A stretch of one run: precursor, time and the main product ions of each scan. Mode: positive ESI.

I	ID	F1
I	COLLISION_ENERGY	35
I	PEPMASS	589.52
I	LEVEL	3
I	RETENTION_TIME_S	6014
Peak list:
189.0531; 317
235.0908; 290
247.3727; 266
250.9849; 239
263.1266; 773
265.4851; 129
319.5161; 484
403.6528; 160
515.8271; 627
520.8998; 192
533.7549; 1000
571.7388; 251

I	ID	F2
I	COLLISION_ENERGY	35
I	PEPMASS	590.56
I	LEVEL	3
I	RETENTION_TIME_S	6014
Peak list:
171.2262; 480
173.4922; 350
185.3372; 286
245.2903; 993
253.2661; 931
263.2452; 1000
264.4841; 283
280.4006; 497
319.2871; 931
321.3807; 467
334.2834; 573
515.4160; 365
533.1481; 290
534.4858; 670

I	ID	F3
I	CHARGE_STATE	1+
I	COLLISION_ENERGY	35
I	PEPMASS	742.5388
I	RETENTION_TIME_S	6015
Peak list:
601.5156; 1000

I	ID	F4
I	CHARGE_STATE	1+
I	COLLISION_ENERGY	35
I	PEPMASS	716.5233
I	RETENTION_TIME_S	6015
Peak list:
575.5015; 1000

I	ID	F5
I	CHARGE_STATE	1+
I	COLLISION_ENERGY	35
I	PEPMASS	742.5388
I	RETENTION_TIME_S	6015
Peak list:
601.5409; 1000
602.5954; 565

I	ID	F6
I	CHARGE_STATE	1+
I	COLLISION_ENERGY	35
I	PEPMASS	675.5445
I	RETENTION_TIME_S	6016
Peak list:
657.4589; 1000

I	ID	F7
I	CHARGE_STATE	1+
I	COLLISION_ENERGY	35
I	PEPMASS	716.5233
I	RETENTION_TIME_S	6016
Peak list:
575.4973; 1000
576.6137; 59

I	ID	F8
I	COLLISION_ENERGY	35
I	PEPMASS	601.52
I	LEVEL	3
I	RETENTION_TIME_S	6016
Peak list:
175.0530; 77
189.0172; 192
241.2036; 60
245.2757; 147
247.3737; 562
263.2129; 638
265.2816; 1000
303.2773; 73
319.2523; 615
321.2858; 228
393.4186; 81
509.4432; 72
527.5164; 311
545.7621; 70

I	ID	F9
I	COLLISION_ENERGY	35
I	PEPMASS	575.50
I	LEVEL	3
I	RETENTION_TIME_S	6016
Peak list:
175.2202; 156
177.0244; 240
187.1047; 191
189.2907; 255
199.2859; 241
221.0814; 275
239.1443; 998
245.3258; 353
263.1812; 1000
301.3031; 270
313.1403; 159
319.5161; 762
501.4393; 349
519.7717; 256

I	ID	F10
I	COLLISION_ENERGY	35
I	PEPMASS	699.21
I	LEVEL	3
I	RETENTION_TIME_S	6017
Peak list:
321.0688; 73
334.3116; 52
373.1474; 172
417.1862; 1000
427.2751; 103
429.3114; 69
461.1155; 210
504.8136; 47
507.1539; 189
549.1259; 57
554.2778; 73
572.8991; 155
613.3130; 125
654.8521; 161

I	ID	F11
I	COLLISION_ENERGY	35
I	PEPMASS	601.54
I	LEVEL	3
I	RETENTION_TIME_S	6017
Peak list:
175.0963; 201
188.9834; 289
191.0091; 193
212.9887; 364
221.1711; 241
247.2245; 168
249.2432; 194
261.4835; 179
263.2636; 1000
265.4349; 867
319.4738; 228
337.3423; 182
509.8741; 206
527.7567; 178

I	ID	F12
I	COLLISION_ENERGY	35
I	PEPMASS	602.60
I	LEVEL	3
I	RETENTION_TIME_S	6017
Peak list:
176.9446; 265
221.1142; 258
245.2364; 275
246.4435; 145
247.2159; 360
248.4019; 228
263.2655; 714
264.1442; 235
265.3193; 937
266.2292; 169
319.4446; 1000
321.2428; 213
527.5220; 299
528.7357; 345

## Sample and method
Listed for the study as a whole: food metagenome, blank sample
Mass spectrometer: LTQ-FT (Thermo Fisher Scientific)
Run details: food: Cheeses (processed); organism: food metagenome
Project: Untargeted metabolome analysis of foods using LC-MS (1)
